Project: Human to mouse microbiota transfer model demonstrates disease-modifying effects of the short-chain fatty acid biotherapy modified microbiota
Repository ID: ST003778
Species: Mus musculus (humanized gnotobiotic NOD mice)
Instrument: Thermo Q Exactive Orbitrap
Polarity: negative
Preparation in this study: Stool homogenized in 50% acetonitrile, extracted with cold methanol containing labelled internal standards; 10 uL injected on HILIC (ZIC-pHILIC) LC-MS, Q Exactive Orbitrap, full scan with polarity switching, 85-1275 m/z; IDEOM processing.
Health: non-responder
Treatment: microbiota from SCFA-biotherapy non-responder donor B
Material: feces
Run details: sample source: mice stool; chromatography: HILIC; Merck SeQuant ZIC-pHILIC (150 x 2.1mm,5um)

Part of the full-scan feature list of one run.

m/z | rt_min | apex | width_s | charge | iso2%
323.0764 | 7.64 | 8.9e6 | 12 | - | -
291.1443 | 7.64 | 8.8e6 | 5 | 2 | -
501.3213 | 7.64 | 8.2e6 | 11 | 1 | -
241.0829 | 7.64 | 7.6e6 | 5 | - | -
237.0403 | 7.64 | 7.5e6 | 13 | - | -
345.2278 | 7.64 | 7.3e6 | 6 | - | -
231.0509 | 7.64 | 7.1e6 | 9 | - | -
252.0876 | 7.64 | 6.9e6 | 9 | 1 | -
293.1506 | 7.64 | 6.7e6 | 6 | - | -
270.0976 | 7.64 | 6.7e6 | 7 | - | -
311.1039 | 7.64 | 6.5e6 | 7 | - | -
294.0978 | 7.64 | 6.4e6 | 8 | - | -
458.2762 | 7.64 | 6.3e6 | 5 | 1 | -
249.1494 | 7.64 | 6.2e6 | 5 | 2 | -
156.0664 | 7.64 | 6.2e6 | 6 | - | -
241.0715 | 7.64 | 6.1e6 | 13 | - | -
180.0665 | 7.64 | 6.1e6 | 6 | - | -
113.0242 | 7.64 | 6.0e6 | 6 | - | -
375.1775 | 7.64 | 5.7e6 | 8 | - | -
256.0650 | 7.64 | 5.5e6 | 5 | - | -
255.0177 | 7.64 | 5.5e6 | 12 | - | -
217.0714 | 7.64 | 5.4e6 | 9 | - | -
224.0926 | 7.64 | 5.3e6 | 5 | - | -
361.2224 | 7.64 | 5.2e6 | 7 | - | -
331.1193 | 7.64 | 5.2e6 | 7 | 1 | -
343.1769 | 7.64 | 5.2e6 | 6 | - | -
135.0450 | 7.64 | 5.1e6 | 6 | - | -
128.0351 | 7.64 | 4.9e6 | 5 | - | -
298.1304 | 7.64 | 4.6e6 | 5 | 2 | -
300.1926 | 7.64 | 4.6e6 | 4 | - | -
233.1040 | 7.64 | 4.5e6 | 5 | - | -
131.0712 | 7.64 | 4.4e6 | 5 | - | -
289.1286 | 7.64 | 4.4e6 | 5 | - | -
254.1030 | 7.64 | 4.4e6 | 6 | - | -
295.1293 | 7.64 | 4.3e6 | 11 | - | -
143.0346 | 7.64 | 4.3e6 | 8 | - | -
186.0768 | 7.64 | 4.2e6 | 10 | - | -
224.1039 | 7.64 | 4.2e6 | 5 | - | -
466.2920 | 7.64 | 4.1e6 | 5 | - | -
238.1082 | 7.64 | 3.9e6 | 6 | - | -
355.1027 | 7.64 | 3.8e6 | 9 | - | -
423.1775 | 7.64 | 3.8e6 | 7 | - | -
285.0617 | 7.64 | 3.8e6 | 11 | - | -
172.1104 | 7.64 | 3.7e6 | 7 | - | -
295.0819 | 7.64 | 3.7e6 | 8 | - | -
235.1081 | 7.64 | 3.7e6 | 6 | - | -
357.2136 | 7.64 | 3.7e6 | 5 | - | -
304.1307 | 7.64 | 3.6e6 | 6 | - | -
272.1611 | 7.64 | 3.6e6 | 5 | - | -
228.6341 | 7.64 | 3.5e6 | 5 | - | -
313.0930 | 7.64 | 3.5e6 | 9 | - | -
308.1138 | 7.64 | 3.5e6 | 6 | - | -
202.0178 | 7.64 | 3.4e6 | 5 | - | -
234.0771 | 7.64 | 3.4e6 | 6 | - | -
413.1096 | 7.64 | 3.3e6 | 13 | - | -
366.1188 | 7.64 | 3.3e6 | 5 | - | -
540.2542 | 7.64 | 3.3e6 | 6 | - | -
491.2861 | 7.64 | 3.3e6 | 5 | - | -
215.1400 | 7.64 | 3.2e6 | 5 | - | -
433.2361 | 7.64 | 3.2e6 | 4 | - | -
265.1191 | 7.64 | 3.2e6 | 9 | - | -
140.0716 | 7.64 | 3.2e6 | 6 | - | -
264.0875 | 7.66 | 4.2e7 | 8 | - | -
227.1288 | 7.66 | 2.8e7 | 9 | - | -
271.0825 | 7.66 | 2.4e7 | 12 | 1 | -
267.0508 | 7.66 | 2.2e7 | 9 | 1 | 34
242.1069 | 7.66 | 1.6e7 | 8 | 2 | -
149.0276 | 7.66 | 1.6e7 | 8 | - | -
285.1705 | 7.66 | 1.6e7 | 8 | 1 | -
287.0772 | 7.66 | 1.5e7 | 10 | - | -
257.0668 | 7.66 | 1.2e7 | 9 | - | -
287.1862 | 7.66 | 1.1e7 | 9 | - | -
347.1355 | 7.66 | 9.4e6 | 8 | - | -
196.0936 | 7.66 | 7.0e6 | 7 | - | -
316.1270 | 7.66 | 6.8e6 | 8 | - | -
245.0669 | 7.66 | 6.3e6 | 10 | - | -
210.0771 | 7.66 | 6.2e6 | 7 | 1 | -
343.1034 | 7.66 | 5.9e6 | 9 | - | -
257.1474 | 7.66 | 4.6e6 | 13 | - | -
273.1344 | 7.66 | 4.2e6 | 7 | 2 | -
653.3382 | 7.66 | 4.0e6 | 6 | - | -
325.1402 | 7.66 | 3.6e6 | 9 | - | -
139.0399 | 7.66 | 3.4e6 | 7 | - | -
337.0915 | 7.66 | 3.2e6 | 8 | - | -
227.0560 | 7.67 | 9.3e6 | 11 | - | -
172.0614 | 7.67 | 9.2e6 | 10 | - | -
181.0504 | 7.67 | 8.0e6 | 12 | 1 | -
190.0542 | 7.67 | 7.1e6 | 8 | - | -
273.0615 | 7.67 | 6.9e6 | 10 | - | -
184.0613 | 7.67 | 6.1e6 | 13 | - | -
187.0610 | 7.67 | 5.2e6 | 10 | - | -
198.0406 | 7.67 | 5.2e6 | 10 | - | -
226.0716 | 7.67 | 4.8e6 | 10 | - | -
114.0559 | 7.67 | 4.3e6 | 11 | - | -
639.1552 | 7.67 | 3.5e6 | 17 | - | -
186.0228 | 7.67 | 3.2e6 | 10 | - | -
243.1146 | 7.69 | 9.0e7 | 13 | 2 | -
87.0450 | 7.69 | 5.4e7 | 11 | 1 | -
185.0453 | 7.69 | 1.1e7 | 13 | 1 | -
215.0570 | 7.69 | 8.5e6 | 13 | - | -
189.0402 | 7.69 | 7.1e6 | 10 | - | -
220.0615 | 7.69 | 4.0e6 | 10 | - | -
211.0609 | 7.69 | 3.4e6 | 12 | - | -
241.0354 | 7.69 | 3.3e6 | 10 | - | -
487.2362 | 7.72 | 2.4e7 | 14 | 1 | 7
220.0726 | 7.72 | 4.6e6 | 12 | - | -
138.0559 | 7.72 | 3.3e6 | 15 | - | -
196.0613 | 7.73 | 3.7e7 | 11 | 1 | -
253.1304 | 7.73 | 3.4e6 | 9 | - | -
203.0559 | 7.75 | 1.3e7 | 23 | - | -
193.0503 | 7.76 | 7.6e6 | 13 | 1 | -
197.0453 | 7.76 | 7.5e6 | 13 | 1 | -
212.0562 | 7.76 | 3.7e6 | 24 | - | -
87.0450 | 7.82 | 1.2e7 | 5 | - | -
205.0714 | 7.82 | 3.4e6 | 16 | - | -
431.1187 | 7.88 | 1.4e7 | 19 | - | -
121.0657 | 7.88 | 8.5e6 | 11 | 1 | -
165.0554 | 7.90 | 1.6e8 | 11 | 1 | 1
173.0453 | 7.90 | 6.0e6 | 17 | 1 | -
119.0500 | 7.90 | 4.2e6 | 12 | 1 | -
122.0246 | 7.94 | 9.7e6 | 14 | 1 | -
301.0562 | 7.99 | 4.5e6 | 15 | 1 | -
228.0875 | 8.00 | 3.9e6 | 27 | - | -
190.0507 | 8.06 | 2.1e8 | 13 | 1 | 1
146.0609 | 8.06 | 1.3e7 | 13 | 1 | -
217.0714 | 8.08 | 4.7e6 | 16 | - | -
298.0692 | 8.09 | 4.3e6 | 54 | 2 | -
229.0714 | 8.11 | 1.9e7 | 20 | 1 | -
184.1089 | 8.11 | 4.2e6 | 12 | 1 | -
613.3881 | 8.11 | 3.3e6 | 24 | - | -
209.0123 | 8.12 | 1.3e7 | 55 | - | -
216.0874 | 8.12 | 4.8e6 | 39 | - | -
264.0875 | 8.19 | 9.4e6 | 15 | 1 | -
224.0562 | 8.19 | 7.1e6 | 24 | - | -
217.1190 | 8.19 | 6.4e6 | 39 | 1 | -
284.1254 | 8.19 | 4.6e6 | 44 | 1 | -
225.0877 | 8.20 | 7.0e6 | 54 | - | -
161.0453 | 8.31 | 1.1e8 | 16 | 1 | 1
87.0084 | 8.32 | 3.3e6 | 18 | - | -
204.0664 | 8.35 | 1.9e7 | 14 | 1 | -
165.0555 | 8.37 | 3.5e7 | 14 | 1 | -
159.0297 | 8.46 | 5.8e6 | 15 | - | -
184.0613 | 8.46 | 5.7e6 | 23 | 1 | -
259.0821 | 8.46 | 3.9e6 | 36 | 1 | -
124.0402 | 8.50 | 5.9e6 | 21 | 1 | -
286.0930 | 8.50 | 4.4e6 | 18 | 1 | -
171.0298 | 8.53 | 5.4e6 | 15 | 1 | -
236.0562 | 8.55 | 1.1e7 | 15 | - | -
182.0457 | 8.55 | 4.5e6 | 15 | 1 | -
231.0508 | 8.58 | 1.3e7 | 17 | 1 | 3
257.0665 | 8.59 | 3.5e6 | 28 | - | -
326.1238 | 8.59 | 3.3e6 | 24 | 1 | -
237.0609 | 8.59 | 3.2e6 | 18 | - | -
373.1763 | 8.61 | 6.7e6 | 18 | 1 | 4
144.0453 | 8.61 | 4.9e6 | 16 | 1 | -
187.1086 | 8.61 | 4.2e6 | 60 | - | -
188.0351 | 8.64 | 1.7e7 | 16 | 1 | -
199.0610 | 8.64 | 1.2e7 | 23 | 1 | -
164.9861 | 8.68 | 1.3e7 | 13 | 1 | -
234.0439 | 8.68 | 9.3e6 | 15 | 1 | 3
179.0384 | 8.68 | 6.9e6 | 21 | 1 | -
206.0465 | 8.81 | 3.2e6 | 18 | - | -
153.0191 | 8.85 | 1.5e7 | 15 | 1 | -
220.1010 | 8.85 | 7.2e6 | 15 | - | -
181.0504 | 8.85 | 4.5e6 | 15 | 1 | -
87.0085 | 8.85 | 3.9e6 | 22 | - | -
161.0453 | 8.87 | 7.5e7 | 20 | 1 | 1
163.0610 | 8.87 | 5.0e6 | 20 | 1 | -
165.0554 | 8.90 | 2.5e7 | 15 | 1 | -
221.0664 | 8.91 | 7.3e6 | 24 | - | -
225.0071 | 8.94 | 1.0e8 | 31 | 1 | 5
177.0402 | 9.06 | 3.0e8 | 15 | 1 | 1
228.0333 | 9.08 | 1.1e7 | 18 | - | -
115.0399 | 9.08 | 4.0e6 | 17 | - | -
117.0191 | 9.09 | 6.4e6 | 17 | - | -
206.9966 | 9.12 | 2.5e7 | 14 | 1 | 4
262.0828 | 9.14 | 4.1e6 | 18 | 1 | -
269.0664 | 9.21 | 6.9e6 | 28 | 1 | -
169.0617 | 9.23 | 5.6e6 | 16 | 1 | -
172.0453 | 9.24 | 6.2e6 | 17 | 2 | -
345.0976 | 9.26 | 1.0e7 | 19 | 1 | -
165.0667 | 9.30 | 5.5e6 | 25 | - | -
179.0348 | 9.30 | 3.3e6 | 20 | - | -
251.0783 | 9.32 | 7.0e6 | 15 | - | -
597.1452 | 9.32 | 4.6e6 | 51 | 1 | 10
431.1188 | 9.37 | 5.1e6 | 20 | 1 | 6
243.1236 | 9.38 | 4.1e6 | 26 | - | -
199.0610 | 9.40 | 3.3e6 | 25 | - | -
292.1400 | 9.41 | 6.4e6 | 27 | 1 | -
110.9756 | 9.41 | 3.1e6 | 14 | - | -
307.0819 | 9.44 | 5.0e6 | 16 | 1 | -
289.0929 | 9.47 | 3.2e6 | 21 | 1 | -
181.0505 | 9.50 | 4.1e7 | 15 | 1 | 1
222.9916 | 9.55 | 8.0e6 | 15 | 1 | -
172.0614 | 9.55 | 5.3e6 | 40 | - | -
188.0926 | 9.55 | 5.1e6 | 30 | 1 | -
185.0453 | 9.58 | 8.6e6 | 20 | 1 | -
204.0875 | 9.62 | 3.4e6 | 20 | 1 | -
254.0667 | 9.67 | 9.8e6 | 20 | - | -
215.0559 | 9.76 | 9.9e6 | 25 | - | -
269.1256 | 9.77 | 5.6e6 | 53 | 1 | -
353.0332 | 9.85 | 4.5e6 | 19 | 1 | -
111.0198 | 9.88 | 6.5e6 | 15 | 1 | -
361.1135 | 9.91 | 8.6e6 | 22 | - | -
164.0715 | 9.93 | 5.8e7 | 15 | 1 | -
253.1191 | 10.00 | 3.3e7 | 15 | 1 | -
89.0242 | 10.00 | 7.6e6 | 23 | 1 | -
206.9965 | 10.06 | 1.2e8 | 16 | 1 | 5
194.9966 | 10.09 | 1.7e7 | 24 | 1 | 5
251.0770 | 10.09 | 3.3e6 | 26 | - | -
332.0774 | 10.15 | 3.3e6 | 18 | - | -
89.0243 | 10.20 | 3.4e6 | 8 | - | -
287.0769 | 10.24 | 8.6e6 | 25 | 1 | -
226.0828 | 10.24 | 3.3e6 | 16 | - | -
249.0614 | 10.24 | 3.2e6 | 17 | - | -
259.0819 | 10.26 | 3.9e6 | 30 | - | -
211.0279 | 10.30 | 2.6e7 | 30 | 1 | 1
202.0642 | 10.32 | 6.8e6 | 7 | - | -
239.0670 | 10.32 | 4.9e6 | 13 | - | -
172.0071 | 10.35 | 6.0e6 | 14 | 1 | -
225.0071 | 10.41 | 1.0e8 | 35 | 1 | -
270.0979 | 10.41 | 5.3e6 | 24 | 1 | -
91.0399 | 10.43 | 4.2e6 | 12 | - | -
128.0351 | 10.47 | 6.1e6 | 26 | - | -
133.0504 | 10.47 | 3.5e6 | 24 | - | -
227.0028 | 10.50 | 4.3e6 | 36 | - | -
130.0871 | 10.53 | 6.6e7 | 15 | 1 | -
278.1241 | 10.53 | 4.7e6 | 15 | 1 | -
252.0986 | 10.53 | 3.9e6 | 18 | 1 | -
137.1043 | 10.55 | 5.2e6 | 15 | - | -
184.0612 | 10.55 | 3.2e6 | 20 | 1 | -
183.0296 | 10.55 | 3.1e6 | 22 | 1 | -
405.1507 | 10.56 | 4.1e7 | 26 | 1 | 4
204.0510 | 10.56 | 3.6e6 | 16 | - | -
202.0718 | 10.58 | 5.6e8 | 33 | 1 | 1
224.0537 | 10.58 | 9.4e6 | 32 | - | -
226.0354 | 10.58 | 8.3e6 | 37 | 1 | -
323.0979 | 10.61 | 1.8e7 | 20 | 1 | -
202.0522 | 10.61 | 4.2e6 | 31 | - | -
241.1079 | 10.62 | 2.1e7 | 52 | - | -
139.0511 | 10.62 | 5.8e6 | 15 | - | -
202.1034 | 10.62 | 4.1e6 | 14 | - | -
277.0926 | 10.64 | 7.0e6 | 62 | 1 | -
409.1245 | 10.68 | 2.1e7 | 12 | 1 | 4
301.1653 | 10.73 | 3.6e7 | 15 | 1 | 3
150.0790 | 10.73 | 7.1e6 | 16 | 2 | -
161.0453 | 10.77 | 6.4e6 | 28 | - | -
111.0198 | 10.77 | 6.1e6 | 14 | 1 | -
508.2179 | 10.77 | 3.2e6 | 11 | 1 | -
155.0096 | 10.79 | 1.5e7 | 14 | - | -
206.0253 | 10.79 | 5.4e6 | 11 | - | -
362.0624 | 10.79 | 4.2e6 | 11 | 1 | -
163.0610 | 10.80 | 1.6e7 | 31 | - | -
139.0399 | 10.80 | 3.7e6 | 20 | 1 | -
206.0455 | 10.82 | 6.0e8 | 15 | 1 | 1
162.0558 | 10.82 | 2.4e7 | 15 | - | -
413.0983 | 10.82 | 8.7e6 | 11 | 1 | -
160.0399 | 10.82 | 3.4e6 | 14 | - | -
227.0228 | 10.83 | 9.1e7 | 22 | 1 | 4
267.0732 | 10.85 | 3.3e7 | 15 | 1 | 2
305.0698 | 10.85 | 2.4e7 | 15 | 1 | -
152.0311 | 10.85 | 1.4e7 | 16 | 2 | -
269.0662 | 10.85 | 1.0e7 | 18 | 1 | -
191.0017 | 10.85 | 7.9e6 | 15 | 1 | 7
135.0310 | 10.85 | 5.6e6 | 15 | 1 | -
245.0485 | 10.85 | 5.3e6 | 15 | - | -
206.0617 | 10.85 | 3.5e6 | 13 | - | -
272.1251 | 10.87 | 3.3e6 | 21 | - | -
266.0892 | 10.90 | 5.6e6 | 15 | - | -
217.1079 | 10.96 | 7.4e6 | 15 | 1 | -
231.0506 | 10.99 | 3.4e6 | 24 | 1 | -
286.0929 | 11.00 | 1.1e7 | 15 | - | -
159.0773 | 11.09 | 8.9e6 | 15 | - | -
203.0560 | 11.11 | 5.8e6 | 19 | 1 | -
119.0348 | 11.14 | 4.3e6 | 22 | - | -
229.0715 | 11.18 | 8.3e6 | 22 | 1 | -
287.1246 | 11.18 | 7.6e6 | 17 | 1 | -
177.0403 | 11.18 | 5.7e6 | 20 | 1 | -
149.0718 | 11.18 | 4.8e6 | 18 | 1 | -
116.0716 | 11.18 | 3.6e6 | 16 | 1 | -
287.0770 | 11.20 | 4.5e6 | 40 | 1 | -
222.0630 | 11.23 | 2.7e7 | 16 | 1 | 1
247.1185 | 11.23 | 4.8e6 | 15 | 1 | -
187.0974 | 11.25 | 3.9e6 | 14 | 1 | -
202.0178 | 11.28 | 4.1e6 | 14 | - | -
158.0457 | 11.31 | 2.0e7 | 22 | 1 | -
289.0927 | 11.32 | 6.2e6 | 19 | - | -
148.0437 | 11.35 | 6.1e6 | 14 | - | -
217.0715 | 11.52 | 6.4e6 | 21 | 1 | 3
221.0665 | 11.52 | 3.9e6 | 28 | - | -
173.0566 | 11.58 | 3.7e6 | 20 | 1 | -
203.0826 | 11.58 | 3.6e6 | 17 | - | -
253.0352 | 11.63 | 6.0e6 | 16 | 1 | -
215.0560 | 11.67 | 9.3e6 | 17 | 1 | 2
205.0715 | 11.67 | 3.3e6 | 36 | 1 | -
182.0457 | 11.77 | 7.8e6 | 17 | 1 | -
177.0403 | 11.83 | 5.4e6 | 23 | 1 | -
137.0606 | 11.95 | 5.0e6 | 17 | 1 | -
290.0878 | 11.96 | 4.6e7 | 24 | 1 | 3
187.0358 | 11.98 | 4.8e6 | 15 | - | -
181.0505 | 11.99 | 3.5e6 | 17 | - | -
203.0671 | 12.02 | 4.0e6 | 25 | 1 | -
252.0734 | 12.04 | 3.7e6 | 16 | - | -
179.0559 | 12.09 | 5.0e7 | 19 | 1 | 1
255.1348 | 12.15 | 3.8e6 | 16 | - | -
149.0453 | 12.19 | 5.0e7 | 20 | 1 | -
323.0980 | 12.19 | 9.2e6 | 32 | - | -
197.0123 | 12.24 | 1.1e7 | 14 | 1 | -
387.0597 | 12.25 | 3.3e7 | 54 | 1 | 5
294.0841 | 12.25 | 1.1e7 | 23 | 1 | -
105.0192 | 12.33 | 1.9e7 | 16 | 1 | -
209.0664 | 12.33 | 1.7e7 | 20 | 1 | -
215.0559 | 12.33 | 6.0e6 | 18 | - | -
275.0769 | 12.33 | 4.4e6 | 18 | 1 | -
116.0715 | 12.34 | 2.5e7 | 15 | 1 | -
511.0848 | 12.37 | 3.5e6 | 16 | 1 | 6
165.0402 | 12.43 | 3.2e6 | 16 | 1 | -
254.0666 | 12.45 | 9.0e6 | 31 | - | -
236.0773 | 12.51 | 4.0e6 | 18 | 1 | 5
292.1038 | 12.57 | 7.9e6 | 25 | - | -
227.0228 | 12.59 | 3.3e7 | 17 | 1 | 4
166.9572 | 12.59 | 3.5e6 | 113 | - | -
162.9599 | 12.63 | 3.4e6 | 97 | - | -
114.0559 | 12.65 | 8.6e6 | 15 | 1 | -
359.1568 | 12.65 | 6.3e6 | 23 | 1 | 5
222.0403 | 12.65 | 4.9e6 | 16 | 1 | -
100.9855 | 12.68 | 1.3e7 | 160 | - | -
175.0610 | 12.69 | 3.1e6 | 22 | - | -
203.0671 | 12.72 | 3.3e6 | 32 | - | -
221.0664 | 12.75 | 1.0e7 | 36 | 1 | -
135.0298 | 12.80 | 1.1e7 | 20 | 1 | -
172.0613 | 12.80 | 6.3e6 | 29 | 1 | -
184.9677 | 12.80 | 3.8e6 | 114 | - | -
205.0351 | 12.81 | 1.0e7 | 15 | 1 | -
207.0507 | 12.81 | 6.4e6 | 23 | 1 | -
188.9391 | 12.81 | 5.0e6 | 103 | - | -
122.9674 | 12.84 | 4.8e6 | 112 | - | -
129.0192 | 12.90 | 4.6e6 | 25 | 1 | -
262.0930 | 12.92 | 3.3e6 | 42 | - | -
144.9753 | 12.95 | 5.6e6 | 154 | - | -
326.0993 | 12.95 | 4.1e6 | 17 | 1 | -
321.0489 | 13.04 | 6.6e6 | 15 | 1 | -
202.0484 | 13.04 | 4.9e6 | 17 | 1 | -
165.0402 | 13.06 | 6.0e7 | 35 | 1 | -
180.0664 | 13.06 | 2.5e7 | 17 | 1 | -
287.0767 | 13.10 | 3.7e6 | 76 | - | -
274.1044 | 13.13 | 7.2e6 | 25 | - | -
180.9810 | 13.18 | 4.0e6 | 14 | 1 | 4
312.0947 | 13.21 | 6.4e6 | 49 | 1 | -
389.0750 | 13.22 | 5.0e6 | 26 | - | -
313.1402 | 13.34 | 4.9e6 | 16 | 1 | -
426.1261 | 13.36 | 5.4e6 | 20 | 1 | -
247.0821 | 13.36 | 3.1e6 | 23 | 1 | -
275.1246 | 13.60 | 4.8e6 | 23 | - | -
340.1508 | 13.60 | 3.7e6 | 19 | 1 | -
188.0440 | 13.69 | 8.7e6 | 19 | 1 | -
182.9966 | 13.71 | 8.0e6 | 15 | - | -
138.0195 | 13.71 | 6.0e6 | 32 | 1 | -
205.0351 | 13.71 | 4.3e6 | 23 | 1 | -
122.0722 | 13.72 | 2.9e7 | 18 | - | -
346.0554 | 13.72 | 4.5e6 | 15 | - | -
166.0619 | 13.74 | 1.9e7 | 18 | 1 | -
262.0565 | 13.77 | 1.5e7 | 50 | 1 | 3
191.0195 | 13.80 | 5.5e6 | 24 | 1 | -
250.0931 | 13.86 | 3.6e6 | 30 | - | -
154.0620 | 13.91 | 6.8e6 | 16 | 1 | -
305.1350 | 13.92 | 4.5e6 | 18 | 1 | -
305.0875 | 14.03 | 1.2e7 | 32 | 1 | 3
254.0668 | 14.04 | 1.7e7 | 30 | - | -
203.0671 | 14.13 | 5.6e6 | 31 | 1 | -
289.1403 | 14.24 | 8.1e6 | 16 | 1 | 2
195.0508 | 14.26 | 6.4e6 | 41 | - | -
293.0989 | 14.30 | 4.5e6 | 22 | 1 | -
257.0664 | 14.38 | 7.8e6 | 27 | - | -
299.1359 | 14.38 | 3.7e6 | 18 | - | -
188.0562 | 14.44 | 2.8e7 | 17 | 1 | -
389.0722 | 14.45 | 4.7e6 | 19 | - | -
118.0508 | 14.48 | 3.2e6 | 18 | - | -
227.1147 | 14.50 | 3.4e7 | 15 | 1 | 1
165.0191 | 14.54 | 4.5e6 | 21 | - | -
154.0620 | 14.56 | 1.1e7 | 19 | 1 | 2
444.1366 | 14.56 | 4.4e6 | 19 | 1 | 5
215.0326 | 14.57 | 4.0e6 | 19 | 1 | 27
264.1086 | 14.71 | 5.2e6 | 17 | 1 | -
315.1306 | 14.77 | 3.1e6 | 17 | - | -
304.1032 | 14.83 | 4.5e6 | 25 | - | -
168.0276 | 14.85 | 5.2e6 | 18 | 1 | -
146.0457 | 14.89 | 1.0e8 | 17 | 1 | 1
128.0352 | 14.89 | 5.8e6 | 18 | - | -
287.0770 | 14.89 | 3.7e6 | 35 | 1 | -
177.0402 | 15.00 | 2.1e7 | 20 | 1 | 1
240.0511 | 15.01 | 5.3e7 | 21 | 1 | -
174.0405 | 15.01 | 3.0e7 | 19 | 1 | -
308.0984 | 15.01 | 3.8e6 | 22 | 1 | -
186.0405 | 15.03 | 9.3e6 | 21 | 1 | -
271.1410 | 15.03 | 8.9e6 | 16 | 1 | -
359.0615 | 15.03 | 4.0e6 | 20 | - | -
145.0617 | 15.04 | 1.4e7 | 15 | - | -
131.0348 | 15.06 | 5.9e6 | 30 | - | -
217.0356 | 15.06 | 4.1e6 | 24 | - | -
